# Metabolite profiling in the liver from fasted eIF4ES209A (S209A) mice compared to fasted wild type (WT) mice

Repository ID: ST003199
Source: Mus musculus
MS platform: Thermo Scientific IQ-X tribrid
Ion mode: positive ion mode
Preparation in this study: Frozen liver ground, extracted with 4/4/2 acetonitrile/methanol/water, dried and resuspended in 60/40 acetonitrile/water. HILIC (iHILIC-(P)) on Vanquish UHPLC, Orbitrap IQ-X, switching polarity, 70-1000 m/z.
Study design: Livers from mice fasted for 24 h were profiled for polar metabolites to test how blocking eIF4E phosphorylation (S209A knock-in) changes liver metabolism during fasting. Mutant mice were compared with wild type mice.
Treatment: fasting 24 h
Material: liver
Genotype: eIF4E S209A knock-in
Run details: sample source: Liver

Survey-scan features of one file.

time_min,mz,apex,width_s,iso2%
7.07,876.110,1.3e6,9,34
7.07,143.048,8.0e5,10,5
7.07,127.021,5.9e5,12,-
7.07,284.080,5.5e5,15,5
7.09,290.135,1.9e7,9,2
7.09,574.095,2.9e6,9,4
7.09,129.066,1.2e6,10,-
7.09,161.092,4.1e5,9,-
7.12,126.024,1.3e6,15,43
7.12,234.097,4.2e5,13,-
7.14,233.150,7.5e5,9,-
7.14,174.087,4.2e5,11,-
7.17,306.155,2.0e7,9,2
7.19,241.130,9.5e5,9,-
7.19,142.086,8.1e5,8,-
7.22,344.148,2.3e6,9,2
7.22,191.103,9.9e5,9,-
7.24,350.181,2.5e7,9,2
7.24,276.192,1.5e6,8,-
7.27,309.130,1.9e7,9,2
7.27,132.066,1.0e7,8,-
7.27,248.095,4.3e6,8,4
7.27,291.119,1.6e6,9,-
7.27,122.081,8.8e5,12,-
7.27,86.060,5.8e5,9,-
7.27,273.108,4.5e5,8,-
7.27,247.129,4.5e5,6,-
7.27,162.076,4.4e5,21,-
7.29,250.111,1.8e6,8,35
7.29,338.183,4.0e5,9,-
7.32,288.075,1.9e6,11,-
7.32,270.064,1.8e6,11,5
7.32,233.113,1.2e6,8,-
7.32,441.184,8.0e5,6,-
7.32,441.155,6.0e5,6,-
7.32,170.058,3.9e5,6,-
7.34,230.096,7.8e7,9,4
7.34,90.055,2.2e7,9,-
7.34,457.169,3.5e6,6,8
7.34,459.184,3.0e6,6,-
